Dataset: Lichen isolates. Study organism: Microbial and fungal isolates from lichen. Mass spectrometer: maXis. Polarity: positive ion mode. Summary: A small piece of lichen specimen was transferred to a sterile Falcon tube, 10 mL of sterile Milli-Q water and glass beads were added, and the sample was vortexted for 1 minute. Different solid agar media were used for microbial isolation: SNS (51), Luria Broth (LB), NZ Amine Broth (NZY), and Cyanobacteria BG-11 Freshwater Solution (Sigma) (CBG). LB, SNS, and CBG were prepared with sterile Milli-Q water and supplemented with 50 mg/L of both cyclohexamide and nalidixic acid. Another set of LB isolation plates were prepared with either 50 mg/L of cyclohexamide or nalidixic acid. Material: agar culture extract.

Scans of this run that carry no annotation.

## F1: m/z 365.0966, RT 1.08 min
203.0515 100
185.0413 43
272.0706 29
281.0682 27
231.0439 24
273.0753 21
158.9882 19
266.9813 18
206.0369 17
347.1613 16
214.0620 16
280.0557 16
201.0038 16
222.0060 16
167.0334 15
200.0426 15
207.0553 15
344.3226 15
193.0430 15
198.0390 15
303.3551 15
191.0267 14
209.0478 14
231.0832 14
363.0982 14
191.9687 14
267.1472 14
145.0522 14

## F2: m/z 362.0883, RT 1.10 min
281.0676 100
163.0598 91
145.0506 78
203.0533 62
185.0406 57
272.0623 49
261.0261 43
152.0262 36
265.0011 33
127.0354 30
136.9322 28
164.0596 27
264.7516 27
272.9597 27
186.0471 26
200.0441 26
314.0634 25
146.0247 25
338.9952 25
306.9783 24
309.0499 23
323.2265 23
214.0591 23
318.0762 23
229.0935 23
166.9794 22
289.0767 22
182.0319 22

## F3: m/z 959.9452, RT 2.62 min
832.1986 100
869.6174 85
856.6296 83
784.1348 80

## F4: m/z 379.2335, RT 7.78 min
377.2256 100
209.1390 28
242.8906 26
338.0086 23
133.0924 22
197.1009 20
300.9078 20
219.0493 19
370.3656 18
163.0107 18
170.8903 18
291.8139 17
296.9639 17
235.2278 16
193.1200 16
326.1482 16
330.3892 16
237.9925 15
202.7805 15
293.1926 14

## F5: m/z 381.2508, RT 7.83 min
379.2460 100
105.0349 11
286.1235 10
68.0613 10
210.8730 9
270.7668 9
306.1065 9
132.1323 9
336.7883 8
241.1416 8
240.7832 8
379.1375 8
209.1169 8
237.1606 8
303.2437 8
278.8906 7
283.9090 7
360.2207 7
271.1501 7
285.1714 7
332.6878 7
339.3428 7
355.6791 7
326.6524 7
338.0424 7
359.6844 6
177.1078 6
208.1992 6

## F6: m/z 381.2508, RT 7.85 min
379.2420 100
300.8186 17
268.2832 16
378.2452 16
175.0871 15
334.6947 15
354.8536 15
334.9424 13
344.0744 13
330.1258 13
253.0396 13
336.3500 13
300.7634 12
134.0197 12
368.9810 12
144.0420 12
250.0784 12
282.0907 12
304.9304 12
349.2107 12
379.1942 12
305.8905 11
212.9505 11
297.0949 11
297.9807 10
361.2262 10

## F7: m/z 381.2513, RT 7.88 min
379.2456 100
354.8870 17
360.3147 16
323.0895 16
358.0965 16
378.2553 15
327.8871 15
241.2032 14
341.6967 14
307.8952 14
230.9342 13
307.1901 13
365.2242 13
268.9648 13
124.0547 12
200.8494 12
246.8778 11
249.0279 11
292.3040 11
297.7400 11
302.9141 11
285.8033 11
296.8819 11
358.8690 11
214.0671 11
172.1809 10
344.7796 10
113.0672 10

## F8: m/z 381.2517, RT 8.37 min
379.2459 100
237.8825 31
270.8879 30
277.2144 30
243.9035 29
282.9137 28
293.1285 25
341.9952 25
125.0567 25
243.1021 24
215.1375 23
344.0375 23
354.8311 23
130.0402 22
71.0005 22
236.8919 21
259.8640 21
307.0230 21
353.1758 21
335.8592 20

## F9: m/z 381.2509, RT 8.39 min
379.2447 100
378.2722 23
337.3764 19
291.1059 18
372.3531 18
188.0912 17
277.1911 17
145.0974 16
286.9926 16
319.1163 16
136.8340 15
312.9524 15
379.3647 14
250.0909 14
361.4341 14
360.7949 13
118.9734 12
337.8007 12
377.3359 12
379.1476 12
101.0586 12
360.2431 12

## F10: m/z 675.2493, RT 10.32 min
657.2502 100
644.2462 96
645.2375 94
497.1779 83
646.2474 78
643.2412 70
631.2292 57
528.1886 56
633.1159 54
659.2432 50
265.1362 47
394.8442 47
656.0681 45
469.1364 42
556.1948 42
498.1616 41
557.1662 40
605.7816 40
525.1691 39
610.7200 39
345.0530 37
557.2101 36
630.2275 36
526.7760 34
660.2206 33
617.2125 32
658.2569 31
647.2417 30

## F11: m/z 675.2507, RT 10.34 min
644.2405 100
657.2549 59
645.2455 57
557.1974 55
498.1812 53
559.1938 48
659.2592 42
643.2303 41
587.7274 41
497.1880 37
543.1644 30
646.2624 29
511.2069 29
556.1967 27
658.2501 27
128.9549 26
617.2083 26
557.2314 25
557.4052 25
500.1711 25
611.2064 25
645.3337 25
651.9797 25
420.9666 24
644.0046 24
404.8936 24
620.0564 24
133.0992 23

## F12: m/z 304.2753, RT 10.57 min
256.2638 100
199.1546 63
142.0753 57
227.8741 57
122.0806 55
210.2227 54
250.9947 54
228.9601 53
245.1160 53
144.0752 50
205.1000 50
281.9170 50
286.2693 48
298.2723 48
202.0539 47
193.0422 46
246.9001 46
266.2262 45
282.9266 44
156.1144 43
264.9190 43
284.0996 41
210.9940 40
262.9303 40
263.8995 40
301.0771 40
183.1446 39
227.8080 39

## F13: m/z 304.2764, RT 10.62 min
256.2611 100
257.2621 30
245.1181 18
302.0734 14
286.2673 13
257.7849 11
231.9694 10
149.0363 10
222.0227 9
257.2005 9
87.0255 9
230.1601 9
157.1406 9
220.8232 9
283.9819 8
55.9176 8
120.0393 8
217.8165 8
278.8664 8
125.9974 8
199.9586 8
245.9057 8
68.0184 7
261.9079 7
245.0044 7
286.9278 7
118.0846 7
143.0543 7

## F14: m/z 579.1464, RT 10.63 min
301.0740 100
302.0790 32
319.0848 21
304.2890 16
579.1486 9
282.6953 8
171.1817 7
257.2771 7
303.1604 7
483.3851 6
282.1735 6
256.2622 6
236.9433 6
304.2036 6
301.3428 5
305.2838 5
567.7347 5
402.9055 5
417.1242 5
515.9406 5
512.2894 5
521.2848 5
299.1595 4
129.0001 4
267.8979 4
300.8213 4
509.2799 4
303.0858 3

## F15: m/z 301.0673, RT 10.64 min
256.2628 100
281.0524 24
188.8914 21
235.8203 20
248.2679 19
265.1424 18
202.8541 18
204.1090 18
164.9222 17
169.8406 16
250.9622 16
148.8736 16
175.9675 15
191.8299 15
213.9765 15
296.9363 15
196.8829 15
265.0174 15
275.3444 15
157.1232 14
213.2231 14
214.9297 14
220.0253 14
197.8869 14
83.9942 13
121.0862 13
137.1365 13
236.8270 13

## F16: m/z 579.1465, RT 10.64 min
301.0746 100
304.2836 15
319.0831 13
302.0754 9
303.0852 5
253.9580 4
218.1927 4
579.1494 4
304.0835 4
256.2591 4
284.1497 4
300.2520 4
576.2130 4
505.7332 3
136.0130 3
531.3583 3
155.1880 3
301.1321 3
250.7297 3
302.1969 3
320.1030 3
229.1015 3
308.0903 3
126.0466 3
215.0172 3
305.2796 3
299.9348 3
301.3187 3

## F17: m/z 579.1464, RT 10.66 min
301.0738 100
302.0778 32
304.2821 15
319.0859 6
303.0830 3
320.0798 3
305.1835 3
268.2272 3
292.9608 3
305.2802 3
257.9066 3
320.0266 3
183.9761 2
114.0002 2
96.0418 2
253.9581 2
300.7110 2
201.0184 2
234.0265 2
296.2577 2
411.9978 2
529.2821 2
236.8240 2
477.1564 2
577.2983 2
175.1026 2
208.2217 2
271.7135 2

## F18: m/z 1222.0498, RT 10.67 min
301.0748 100
302.0753 23
319.0849 11
286.1160 9
940.3102 7
823.6960 7
953.9828 7
1068.1975 6
164.9197 5
302.7578 5
243.8034 5
1007.1192 5
217.0418 5
665.2869 5
735.3318 5
1138.5302 5
301.0261 5

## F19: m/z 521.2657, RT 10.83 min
189.0855 100
355.1820 75
356.1835 22
190.0770 14
249.8449 9
324.0880 8
431.1558 8
435.1243 8
353.9535 8
191.1001 8
250.7298 7
423.1684 7
503.3057 7
444.1556 7
257.0729 7
327.6812 7
181.0816 7
455.2693 7
258.0536 7
359.1137 6
181.8378 6
208.0953 6
424.1787 6
207.0945 6
353.1152 6
452.1193 6
490.2805 6
58.0315 6

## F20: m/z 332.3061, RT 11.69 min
284.2896 100
285.2979 40
330.2404 33
330.1595 31
139.8913 24
88.9204 23
330.2079 22
143.8743 21
201.0182 21
296.1511 21
300.9005 21
233.9805 20
328.7915 20
133.0256 19
296.2025 19
265.9141 18
309.8604 18
313.0570 18
308.1040 18
308.8521 18
312.0400 18
118.0856 17
168.9076 17
226.9342 17
256.0078 17
276.8722 17
285.2544 17
260.8812 16

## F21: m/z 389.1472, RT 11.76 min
387.2658 100
312.1566 94
349.0084 84
357.9606 83
214.8423 77
303.8846 75
143.1306 69
177.9827 65
331.1169 65
336.8899 65
321.1138 62
243.7259 61
174.9604 56
327.6778 56
46.9772 55
371.3930 54
173.1302 52
350.9792 52
107.0866 51
163.1429 51
295.1523 51
180.0894 49
226.1826 49

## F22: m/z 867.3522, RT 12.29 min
453.1650 100
454.1725 32
437.1835 11
455.1674 10
452.8556 7
116.0645 7
321.8521 7
663.3573 6
271.6968 6
499.8104 6
453.9915 6
749.7531 6
456.8587 6
539.3392 6
355.2613 5
502.6758 5
456.1548 5

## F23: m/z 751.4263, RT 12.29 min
337.2320 100
437.1922 35
438.1942 13
338.2363 13
237.1976 6
453.1606 5
732.4194 5
121.1059 5
647.7527 5
255.9729 4
255.1900 4
312.3074 4
544.2269 4
226.9523 4
439.2065 4
690.7277 4
107.1050 3
252.2289 3
164.0082 3
660.8732 3
732.5972 3

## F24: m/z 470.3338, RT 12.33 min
236.1486 100
452.3311 45
453.3469 35
179.2009 34
315.1352 33
186.8835 32
293.2139 32
298.9670 32
460.0044 31
386.2610 30
400.8029 30
185.8889 28
137.0434 27
236.0894 27
367.2350 27
149.1118 27
455.2199 27
144.0990 26
258.1368 26
325.0348 26
133.0901 25
179.1103 25
374.8070 25
203.0555 24
162.1072 24
358.2091 24
371.1512 24
226.9525 23

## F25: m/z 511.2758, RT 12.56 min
171.1296 100
308.8347 96
469.2497 91
507.1573 89
259.0904 84
324.2383 79
122.0672 74
349.0609 74
240.1589 72
425.7622 72
409.0011 70
465.7035 68
309.1742 67
471.0105 63
430.7917 61
464.2056 61

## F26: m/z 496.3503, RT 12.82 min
236.1470 100
237.1548 30
478.3531 22
377.6867 10
456.9948 10
346.1403 9
162.1132 8
279.6979 8
337.2585 8
159.0576 8
362.9294 8
107.0885 8
143.0042 8
144.0976 8
120.9657 7
304.7939 7
453.3046 7
342.8854 7
463.2797 7
321.0705 7
338.0668 7
368.1849 7
404.0567 7
111.8595 7
114.8368 7
184.0722 7
401.2888 7
87.0273 7

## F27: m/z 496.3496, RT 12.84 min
236.1491 100
237.1547 25
144.1012 14
479.3485 11
94.8593 10
226.1253 9
294.9398 9
107.0844 9
414.8141 9
163.8145 8
268.1193 8
111.0819 8
235.9484 8
162.1042 8
131.0632 8
145.0777 8
192.0090 8
226.9532 8
235.1572 8
238.1396 8
335.3019 8
493.3211 8
437.1980 7
98.8949 7
448.7771 7
396.1893 7
472.7745 7
301.1767 7

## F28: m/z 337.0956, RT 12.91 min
245.8900 100
202.1346 89
233.0773 87
239.1021 85
193.1194 80
254.1419 80
317.1274 80
329.7344 78
205.7959 76
281.1680 73
140.0327 71
156.0919 71
217.1589 71
312.0297 69
319.8556 69
125.0207 67
218.8488 67
260.2612 65
331.9719 65
301.2130 49

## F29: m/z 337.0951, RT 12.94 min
123.0476 100
313.6839 97
308.7399 88
184.8126 84
298.3162 83
244.9978 76
312.7961 72
190.8274 71
334.3292 64
188.9677 62
240.9551 62
261.1575 62
122.1330 60
281.2142 60

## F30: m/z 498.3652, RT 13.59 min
236.1488 100
480.3672 18
167.2126 15
376.2026 14
403.1888 12
407.4807 12
318.8309 12
393.0103 12
144.0988 12
488.3512 12
158.9621 11
269.1273 11
478.4261 11
129.0475 11
459.0606 11
477.4166 10
434.7127 10
481.8717 10
356.9814 10
237.1518 9
294.9431 9
117.9570 9
474.8584 9
50.9884 9
470.3279 9
115.0438 8
314.8521 8
376.0405 8
